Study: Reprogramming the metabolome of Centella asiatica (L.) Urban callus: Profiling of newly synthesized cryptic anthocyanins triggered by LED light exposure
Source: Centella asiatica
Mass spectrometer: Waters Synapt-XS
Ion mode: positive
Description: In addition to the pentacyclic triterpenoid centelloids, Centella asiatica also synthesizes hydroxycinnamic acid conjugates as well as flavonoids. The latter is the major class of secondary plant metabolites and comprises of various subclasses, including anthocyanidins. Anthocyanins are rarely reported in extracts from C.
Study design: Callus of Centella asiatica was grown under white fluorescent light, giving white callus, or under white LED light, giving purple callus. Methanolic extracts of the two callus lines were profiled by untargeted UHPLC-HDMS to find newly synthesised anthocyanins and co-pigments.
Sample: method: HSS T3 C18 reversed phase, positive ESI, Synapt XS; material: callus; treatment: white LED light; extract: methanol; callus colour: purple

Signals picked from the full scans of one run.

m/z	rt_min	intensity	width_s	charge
285.118	3.64	3.1e2	3	-
211.125	3.65	3.9e2	5	-
358.188	3.65	3.7e2	3	-
312.155	3.65	2.8e2	1	-
400.212	3.65	4.0e2	9	-
367.083	3.65	2.9e2	2	-
340.160	3.66	3.1e2	6	-
230.140	3.67	2.9e2	3	-
417.270	3.67	2.5e2	2	-
200.006	3.68	4.0e2	4	-
312.155	3.70	2.8e2	3	-
171.162	3.72	3.2e2	19	-
211.122	3.72	2.8e2	3	-
340.153	3.72	2.2e2	3	-
417.266	3.73	2.5e2	4	-
423.211	3.73	2.2e2	3	-
359.122	3.74	4.3e2	11	1
194.132	3.75	2.2e2	5	-
262.116	3.75	2.8e2	2	-
191.013	3.75	2.2e2	1	-
340.159	3.76	2.3e2	3	-
266.140	3.77	2.3e2	2	-
354.312	3.78	2.5e2	10	-
474.211	3.79	3.0e2	6	-
398.180	3.79	3.3e2	2	-
262.114	3.80	2.5e2	3	-
191.008	3.80	3.0e2	26	-
312.150	3.80	2.5e2	10	-
447.195	3.81	3.0e2	3	1
339.160	3.81	2.6e2	2	-
398.185	3.81	2.6e2	1	-
224.146	3.81	3.1e2	26	-
227.153	3.81	3.0e2	2	-
383.091	3.81	2.2e2	3	-
378.134	3.82	2.5e2	3	-
227.157	3.83	2.3e2	4	-
398.179	3.85	3.4e2	2	-
280.121	3.85	2.6e2	2	-
213.092	3.85	2.4e2	5	-
247.146	3.86	3.5e2	4	-
158.974	3.88	4.0e2	32	-
359.123	3.90	4.4e2	5	-
396.126	3.90	7.7e2	8	-
385.245	3.91	3.0e2	3	-
171.165	3.91	2.2e2	2	-
280.117	3.92	2.3e2	7	-
215.154	3.92	2.2e2	5	-
474.213	3.93	2.5e2	3	-
312.153	3.94	2.4e2	5	-
280.120	3.96	2.5e2	4	-
158.015	3.98	3.7e2	5	-
228.152	3.99	4.4e2	4	-
224.144	3.99	2.5e2	3	-
171.161	3.99	2.3e2	3	-
211.121	3.99	2.5e2	5	-
194.131	3.99	2.3e2	15	-
502.188	4.00	7.8e2	8	-
205.110	4.00	2.2e2	10	-
174.142	4.01	2.2e2	2	-
503.184	4.02	2.3e2	2	-
261.164	4.02	2.3e2	2	-
525.255	4.02	2.3e2	2	-
354.310	4.04	3.1e2	1	-
303.163	4.04	3.2e2	5	-
204.103	4.04	2.5e2	2	-
261.168	4.04	2.4e2	3	-
525.246	4.05	4.0e2	4	-
158.973	4.05	3.6e2	10	-
171.163	4.05	3.4e2	11	-
525.255	4.06	3.2e2	3	-
421.199	4.06	2.2e2	3	-
280.119	4.08	2.6e2	4	-
224.147	4.10	3.1e2	13	-
200.004	4.12	5.2e2	24	-
224.143	4.12	2.5e2	2	-
372.122	4.13	4.2e2	6	-
280.118	4.14	3.1e2	8	-
277.138	4.15	2.6e2	4	-
230.086	4.16	3.2e2	8	-
181.098	4.16	3.2e2	1	-
363.118	4.17	2.2e2	3	-
677.311	4.17	2.7e2	4	-
677.293	4.18	2.8e2	1	-
232.072	4.18	2.6e2	5	-
199.112	4.18	3.9e2	8	-
181.101	4.19	4.3e2	6	-
730.223	4.19	2.5e2	4	1
384.214	4.19	2.3e2	3	-
209.572	4.19	3.0e2	5	-
213.056	4.19	2.6e2	4	-
433.100	4.19	2.3e2	5	-
400.214	4.20	5.1e2	9	-
701.265	4.20	2.9e2	2	-
358.129	4.20	2.6e2	9	-
340.154	4.20	2.2e2	4	-
209.567	4.20	3.4e2	3	-
285.119	4.21	6.0e2	6	-
171.161	4.22	2.7e2	2	-
277.142	4.22	2.2e2	4	-
194.133	4.23	2.4e2	11	-
